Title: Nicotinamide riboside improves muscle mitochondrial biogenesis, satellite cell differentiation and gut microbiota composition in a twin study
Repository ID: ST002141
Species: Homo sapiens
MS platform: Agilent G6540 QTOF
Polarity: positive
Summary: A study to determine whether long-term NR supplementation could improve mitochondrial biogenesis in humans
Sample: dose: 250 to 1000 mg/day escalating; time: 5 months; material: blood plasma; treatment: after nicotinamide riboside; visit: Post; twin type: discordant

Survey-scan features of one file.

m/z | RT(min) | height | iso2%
137.115 | 0.93 | 7.9e2 | -
665.460 | 0.93 | 6.4e2 | -
702.540 | 0.93 | 6.4e2 | -
242.222 | 0.93 | 6.4e2 | -
665.244 | 0.93 | 5.8e2 | -
364.141 | 0.93 | 5.3e2 | -
436.240 | 0.93 | 4.7e2 | -
279.158 | 0.93 | 4.7e2 | -
287.235 | 0.93 | 4.7e2 | -
356.191 | 0.93 | 4.6e2 | -
831.635 | 0.93 | 4.5e2 | -
828.699 | 0.93 | 4.0e2 | -
771.635 | 0.94 | 1.6e3 | -
466.248 | 0.94 | 1.4e3 | -
285.298 | 0.94 | 1.1e3 | -
773.647 | 0.94 | 8.4e2 | -
825.680 | 0.94 | 8.3e2 | -
141.102 | 0.94 | 6.4e2 | -
239.080 | 0.94 | 4.8e2 | -
778.583 | 0.94 | 4.6e2 | -
59.060 | 0.94 | 4.6e2 | -
166.087 | 0.94 | 3.9e2 | -
781.618 | 0.95 | 2.3e3 | -
384.348 | 0.95 | 1.6e3 | -
833.649 | 0.95 | 1.6e3 | -
779.605 | 0.95 | 1.4e3 | -
537.535 | 0.95 | 1.2e3 | -
142.096 | 0.95 | 6.0e2 | -
849.627 | 0.95 | 5.4e2 | -
309.298 | 0.95 | 5.3e2 | -
451.164 | 0.96 | 1.3e3 | -
312.326 | 0.96 | 1.2e3 | -
133.077 | 0.96 | 8.9e2 | -
707.594 | 0.96 | 8.0e2 | -
122.081 | 0.96 | 6.3e2 | -
251.129 | 0.96 | 5.9e2 | -
490.231 | 0.96 | 5.6e2 | -
195.186 | 0.96 | 4.9e2 | -
153.138 | 0.96 | 4.3e2 | -
412.306 | 0.97 | 1.7e3 | -
565.566 | 0.97 | 8.0e2 | -
122.054 | 0.97 | 6.6e2 | -
422.346 | 0.97 | 6.6e2 | -
214.183 | 0.97 | 5.5e2 | -
454.374 | 0.97 | 5.1e2 | -
645.495 | 0.97 | 4.6e2 | -
224.130 | 0.97 | 4.1e2 | -
753.588 | 0.98 | 1.5e3 | -
301.119 | 0.98 | 1.1e3 | -
745.615 | 0.98 | 1.1e3 | -
140.070 | 0.98 | 1.1e3 | -
496.171 | 0.98 | 9.3e2 | -
114.055 | 0.98 | 9.3e2 | -
746.607 | 0.98 | 9.0e2 | -
337.142 | 0.98 | 8.3e2 | -
557.445 | 0.98 | 7.8e2 | -
356.244 | 0.98 | 7.8e2 | -
266.223 | 0.98 | 7.7e2 | -
385.349 | 0.98 | 5.9e2 | -
289.292 | 0.98 | 5.2e2 | -
346.135 | 0.98 | 4.4e2 | -
244.191 | 0.99 | 1.9e3 | -
751.572 | 0.99 | 1.5e3 | -
923.013 | 0.99 | 1.3e3 | -
226.179 | 0.99 | 1.2e3 | -
330.227 | 0.99 | 1.0e3 | -
428.381 | 0.99 | 6.2e2 | -
358.092 | 0.99 | 5.8e2 | -
213.140 | 0.99 | 5.5e2 | -
213.195 | 0.99 | 5.3e2 | -
342.688 | 0.99 | 4.6e2 | -
308.186 | 1.00 | 8.7e2 | -
109.076 | 1.00 | 7.3e2 | -
410.289 | 1.00 | 6.7e2 | -
288.290 | 1.01 | 2.1e3 | -
203.064 | 1.01 | 8.3e2 | -
644.493 | 1.01 | 7.8e2 | -
378.330 | 1.01 | 5.6e2 | -
90.935 | 1.01 | 5.1e2 | -
462.320 | 1.01 | 5.1e2 | -
111.092 | 1.01 | 5.0e2 | -
741.589 | 1.01 | 4.9e2 | -
344.229 | 1.01 | 4.7e2 | -
723.542 | 1.02 | 1.8e3 | -
245.095 | 1.02 | 1.5e3 | -
740.514 | 1.02 | 5.8e2 | -
125.000 | 1.02 | 5.4e2 | -
1462.139 | 1.02 | 4.5e2 | -
116.070 | 1.02 | 4.1e2 | -
384.275 | 1.03 | 1.6e3 | -
212.144 | 1.03 | 1.5e3 | -
274.202 | 1.03 | 1.4e3 | -
173.164 | 1.03 | 1.2e3 | -
590.452 | 1.03 | 7.6e2 | -
1432.152 | 1.03 | 7.1e2 | -
234.221 | 1.03 | 7.0e2 | -
64.015 | 1.03 | 5.9e2 | -
193.142 | 1.03 | 5.3e2 | -
585.476 | 1.03 | 5.0e2 | -
830.433 | 1.03 | 3.8e2 | -
498.399 | 1.03 | 3.8e2 | -
1402.113 | 1.04 | 7.3e2 | -
692.567 | 1.04 | 7.0e2 | -
790.452 | 1.04 | 5.2e2 | -
1430.138 | 1.04 | 5.0e2 | -
800.472 | 1.04 | 4.8e2 | -
573.850 | 1.04 | 3.9e2 | -
792.460 | 1.05 | 7.7e2 | 41
828.435 | 1.05 | 7.1e2 | -
779.538 | 1.05 | 6.6e2 | -
132.064 | 1.05 | 5.5e2 | -
802.490 | 1.05 | 5.3e2 | -
1461.141 | 1.05 | 5.1e2 | -
699.542 | 1.06 | 2.0e3 | -
739.517 | 1.06 | 1.2e3 | -
394.207 | 1.06 | 7.3e2 | -
242.222 | 1.06 | 6.0e2 | -
1392.128 | 1.06 | 5.7e2 | -
283.173 | 1.06 | 5.5e2 | -
528.433 | 1.06 | 5.0e2 | -
791.457 | 1.06 | 4.7e2 | -
418.208 | 1.07 | 2.0e3 | -
180.066 | 1.07 | 1.3e3 | -
1378.108 | 1.07 | 1.0e3 | -
360.228 | 1.07 | 7.8e2 | -
513.816 | 1.07 | 5.4e2 | -
133.076 | 1.07 | 4.0e2 | -
562.422 | 1.08 | 1.0e3 | -
356.191 | 1.08 | 1.0e3 | -
113.107 | 1.08 | 8.7e2 | -
707.490 | 1.08 | 7.4e2 | -
1376.095 | 1.08 | 6.5e2 | -
768.577 | 1.08 | 6.1e2 | -
127.086 | 1.08 | 6.0e2 | -
109.076 | 1.08 | 5.5e2 | -
169.135 | 1.08 | 4.2e2 | -
382.258 | 1.08 | 4.1e2 | -
697.524 | 1.09 | 1.4e3 | -
248.168 | 1.09 | 1.1e3 | -
713.497 | 1.09 | 8.2e2 | -
145.986 | 1.09 | 6.1e2 | -
370.250 | 1.10 | 9.7e2 | -
381.341 | 1.10 | 5.9e2 | -
829.678 | 1.10 | 5.8e2 | -
300.200 | 1.10 | 5.4e2 | -
122.054 | 1.10 | 4.8e2 | -
711.481 | 1.10 | 4.4e2 | -
126.110 | 1.10 | 3.8e2 | -
732.553 | 1.11 | 6.9e2 | -
378.325 | 1.11 | 6.8e2 | -
716.559 | 1.11 | 5.4e2 | -
695.507 | 1.11 | 4.9e2 | -
536.406 | 1.11 | 4.6e2 | -
566.427 | 1.11 | 4.3e2 | -
730.536 | 1.11 | 4.1e2 | -
138.091 | 1.11 | 4.0e2 | -
659.511 | 1.12 | 9.2e2 | -
391.285 | 1.12 | 7.7e2 | -
365.344 | 1.12 | 5.2e2 | -
757.562 | 1.12 | 4.4e2 | -
481.362 | 1.13 | 1.4e3 | -
164.102 | 1.13 | 6.8e2 | -
168.121 | 1.13 | 6.3e2 | -
938.596 | 1.13 | 5.7e2 | -
952.545 | 1.13 | 4.8e2 | -
953.549 | 1.13 | 4.6e2 | -
177.102 | 1.13 | 4.5e2 | -
410.347 | 1.13 | 4.4e2 | -
181.131 | 1.13 | 4.4e2 | -
157.169 | 1.13 | 4.2e2 | -
358.260 | 1.14 | 2.1e3 | -
645.496 | 1.14 | 2.0e3 | -
339.267 | 1.14 | 6.0e2 | -
571.395 | 1.14 | 5.6e2 | -
271.203 | 1.14 | 4.6e2 | -
128.107 | 1.14 | 4.3e2 | -
200.164 | 1.14 | 4.2e2 | -
680.516 | 1.14 | 3.7e2 | -
143.120 | 1.15 | 1.1e3 | -
398.374 | 1.15 | 8.4e2 | -
243.206 | 1.15 | 6.9e2 | -
115.087 | 1.15 | 5.7e2 | -
312.160 | 1.15 | 5.6e2 | -
213.196 | 1.15 | 5.3e2 | -
280.239 | 1.15 | 5.0e2 | -
813.614 | 1.15 | 4.8e2 | -
428.384 | 1.15 | 4.6e2 | -
626.302 | 1.16 | 1.3e3 | -
336.318 | 1.16 | 1.2e3 | -
229.199 | 1.16 | 7.6e2 | -
633.495 | 1.16 | 6.7e2 | -
601.469 | 1.16 | 5.0e2 | -
171.148 | 1.16 | 4.5e2 | -
347.314 | 1.16 | 3.8e2 | -
174.149 | 1.17 | 9.3e2 | -
297.253 | 1.17 | 9.2e2 | -
300.205 | 1.17 | 5.5e2 | -
243.136 | 1.17 | 5.0e2 | -
131.162 | 1.17 | 4.8e2 | -
272.231 | 1.17 | 4.2e2 | -
196.144 | 1.17 | 4.0e2 | -
176.142 | 1.17 | 3.9e2 | -
354.339 | 1.17 | 3.9e2 | -
380.337 | 1.18 | 2.0e3 | -
572.369 | 1.18 | 1.5e3 | -
608.463 | 1.18 | 5.6e2 | -
185.129 | 1.18 | 5.1e2 | -
74.096 | 1.18 | 4.5e2 | -
629.503 | 1.18 | 4.4e2 | -
181.061 | 1.18 | 4.4e2 | -
308.295 | 1.19 | 1.8e3 | -
619.480 | 1.19 | 1.4e3 | -
90.935 | 1.19 | 8.4e2 | -
396.360 | 1.19 | 5.3e2 | -
665.458 | 1.19 | 4.6e2 | -
566.323 | 1.20 | 2.1e3 | -
538.387 | 1.20 | 7.1e2 | -
100.112 | 1.20 | 6.0e2 | -
208.133 | 1.20 | 3.9e2 | -
516.413 | 1.20 | 3.8e2 | -
496.421 | 1.21 | 2.1e3 | -
105.954 | 1.21 | 1.5e3 | -
162.076 | 1.21 | 1.1e3 | -
606.449 | 1.21 | 1.1e3 | -
613.257 | 1.21 | 9.5e2 | -
322.287 | 1.21 | 5.7e2 | -
59.060 | 1.21 | 5.6e2 | -
147.984 | 1.21 | 5.1e2 | -
142.097 | 1.21 | 4.7e2 | -
328.212 | 1.21 | 4.7e2 | -
141.103 | 1.21 | 3.9e2 | -
556.442 | 1.22 | 2.0e3 | -
562.326 | 1.22 | 1.9e3 | -
536.371 | 1.22 | 1.0e3 | -
195.148 | 1.22 | 7.0e2 | -
381.338 | 1.22 | 6.4e2 | -
565.568 | 1.22 | 5.4e2 | -
422.345 | 1.22 | 5.1e2 | -
672.524 | 1.22 | 5.0e2 | -
325.198 | 1.22 | 4.7e2 | -
617.467 | 1.22 | 4.3e2 | -
155.118 | 1.22 | 4.1e2 | -
227.172 | 1.23 | 1.4e3 | -
594.483 | 1.23 | 1.4e3 | -
580.432 | 1.23 | 1.1e3 | -
333.300 | 1.23 | 7.6e2 | -
732.344 | 1.23 | 7.1e2 | -
623.287 | 1.23 | 6.5e2 | -
251.184 | 1.23 | 5.9e2 | -
1023.679 | 1.23 | 4.8e2 | -
319.283 | 1.23 | 4.7e2 | -
194.118 | 1.24 | 1.7e3 | -
595.348 | 1.24 | 1.5e3 | -
226.159 | 1.24 | 1.4e3 | -
244.191 | 1.24 | 1.3e3 | -
504.344 | 1.24 | 1.1e3 | -
312.155 | 1.24 | 5.6e2 | -
1279.920 | 1.24 | 4.9e2 | -
202.180 | 1.24 | 4.0e2 | -
310.204 | 1.24 | 3.8e2 | -
593.332 | 1.25 | 2.2e3 | -
151.096 | 1.25 | 1.9e3 | -
578.418 | 1.25 | 1.9e3 | -
560.312 | 1.25 | 1.8e3 | -
719.570 | 1.25 | 1.1e3 | -
611.240 | 1.25 | 8.2e2 | -
721.584 | 1.25 | 6.4e2 | -
600.334 | 1.25 | 5.6e2 | -
200.165 | 1.25 | 5.3e2 | -
440.380 | 1.25 | 4.7e2 | -
372.275 | 1.25 | 4.7e2 | -
688.520 | 1.25 | 4.5e2 | -
395.356 | 1.26 | 1.4e3 | -
999.677 | 1.26 | 9.4e2 | -
428.336 | 1.26 | 9.2e2 | -
1031.701 | 1.26 | 7.4e2 | -
199.128 | 1.26 | 7.4e2 | -
237.232 | 1.26 | 7.3e2 | -
621.276 | 1.26 | 6.8e2 | -
193.142 | 1.26 | 5.5e2 | -
210.161 | 1.26 | 5.3e2 | -
410.348 | 1.26 | 4.5e2 | -
243.209 | 1.26 | 4.3e2 | -
484.406 | 1.26 | 4.0e2 | -
558.297 | 1.27 | 2.3e3 | -
481.399 | 1.27 | 2.2e3 | -
502.329 | 1.27 | 1.4e3 | -
591.319 | 1.27 | 1.3e3 | -
717.556 | 1.27 | 1.2e3 | -
1029.685 | 1.27 | 9.5e2 | -
601.264 | 1.27 | 8.8e2 | -
596.365 | 1.27 | 7.7e2 | -
316.321 | 1.27 | 7.4e2 | -
229.197 | 1.27 | 6.9e2 | -
342.263 | 1.27 | 6.2e2 | -
378.324 | 1.27 | 6.0e2 | -
156.113 | 1.27 | 5.6e2 | -
185.167 | 1.27 | 5.6e2 | -
538.536 | 1.27 | 5.1e2 | -
150.126 | 1.27 | 4.9e2 | -
290.286 | 1.27 | 4.4e2 | -
598.384 | 1.28 | 7.5e2 | -
576.402 | 1.28 | 6.3e2 | -
508.339 | 1.29 | 2.3e3 | -
566.453 | 1.29 | 1.6e3 | -
590.453 | 1.29 | 1.5e3 | -
466.331 | 1.29 | 1.2e3 | -
1037.654 | 1.29 | 1.0e3 | -
975.675 | 1.29 | 8.2e2 | -
243.135 | 1.29 | 7.8e2 | -
167.155 | 1.29 | 4.6e2 | -
128.081 | 1.30 | 1.7e3 | -
595.256 | 1.30 | 1.2e3 | -
276.196 | 1.30 | 9.7e2 | -
152.070 | 1.30 | 8.0e2 | -
271.167 | 1.30 | 7.4e2 | -
1253.900 | 1.30 | 5.9e2 | -
172.170 | 1.30 | 5.4e2 | -
1044.585 | 1.30 | 4.2e2 | -
989.656 | 1.31 | 1.8e3 | -
292.157 | 1.31 | 1.1e3 | -
585.227 | 1.31 | 9.3e2 | -
262.253 | 1.31 | 6.6e2 | -
198.157 | 1.31 | 4.3e2 | -
710.209 | 1.31 | 3.9e2 | -
590.323 | 1.32 | 1.2e3 | -
1061.657 | 1.32 | 9.9e2 | -
565.565 | 1.32 | 8.6e2 | -
592.334 | 1.32 | 6.5e2 | -
280.239 | 1.32 | 4.4e2 | -
178.159 | 1.32 | 4.4e2 | -
691.538 | 1.32 | 4.2e2 | -
258.171 | 1.33 | 1.8e3 | -
167.092 | 1.33 | 1.3e3 | -
272.186 | 1.33 | 1.1e3 | -
562.424 | 1.33 | 9.4e2 | -
562.326 | 1.34 | 1.5e3 | -
582.296 | 1.34 | 1.1e3 | -
776.515 | 1.34 | 8.0e2 | -
623.285 | 1.34 | 7.1e2 | -
557.444 | 1.34 | 6.4e2 | -
219.013 | 1.34 | 6.1e2 | -
150.127 | 1.34 | 4.9e2 | -
732.550 | 1.34 | 4.0e2 | -
136.048 | 1.35 | 1.5e3 | -
1281.930 | 1.35 | 4.0e2 | -
506.360 | 1.36 | 1.7e3 | -
1589.053 | 1.36 | 1.2e3 | -
152.022 | 1.36 | 9.9e2 | -
249.109 | 1.36 | 6.7e2 | -
1085.661 | 1.36 | 6.0e2 | -
347.317 | 1.36 | 4.5e2 | -
1567.068 | 1.37 | 1.8e3 | 106
258.112 | 1.37 | 1.0e3 | -
199.155 | 1.37 | 1.0e3 | -
175.988 | 1.37 | 8.8e2 | -
72.044 | 1.37 | 7.3e2 | -
1083.670 | 1.37 | 6.5e2 | -
585.480 | 1.37 | 4.1e2 | -
86.096 | 1.38 | 1.5e3 | -
1587.039 | 1.38 | 7.1e2 | -
1149.691 | 1.38 | 5.0e2 | -
536.406 | 1.39 | 1.9e3 | -
416.317 | 1.39 | 1.4e3 | -
217.014 | 1.39 | 1.1e3 | -
469.390 | 1.39 | 6.3e2 | -
523.236 | 1.39 | 5.4e2 | -
1096.612 | 1.39 | 5.4e2 | -
621.276 | 1.40 | 7.9e2 | -
580.406 | 1.40 | 5.8e2 | -
1081.665 | 1.40 | 4.1e2 | -
1585.021 | 1.40 | 4.1e2 | -
1070.160 | 1.40 | 3.9e2 | -
585.271 | 1.41 | 2.3e3 | -
987.643 | 1.41 | 1.7e3 | -
534.390 | 1.41 | 8.8e2 | -
532.340 | 1.41 | 7.4e2 | -
1053.688 | 1.41 | 7.1e2 | -
809.586 | 1.41 | 6.3e2 | -
537.536 | 1.41 | 5.5e2 | -
1559.002 | 1.42 | 1.6e3 | 89
578.395 | 1.42 | 1.1e3 | -
337.274 | 1.42 | 8.7e2 | -
1104.598 | 1.42 | 8.1e2 | -
257.112 | 1.42 | 6.3e2 | -
271.168 | 1.42 | 5.2e2 | -
1557.989 | 1.42 | 4.4e2 | -
578.390 | 1.43 | 1.1e3 | -
1043.133 | 1.43 | 1.1e3 | -
963.642 | 1.43 | 8.0e2 | -
534.791 | 1.43 | 7.1e2 | -
1068.584 | 1.43 | 5.2e2 | -
782.963 | 1.44 | 6.8e2 | -
1277.905 | 1.44 | 5.4e2 | 71
671.321 | 1.44 | 5.1e2 | -
300.202 | 1.44 | 4.8e2 | -
104.107 | 1.46 | 1.4e3 | -
1030.130 | 1.46 | 1.0e3 | -
1253.904 | 1.46 | 8.1e2 | 58
670.329 | 1.46 | 6.7e2 | -
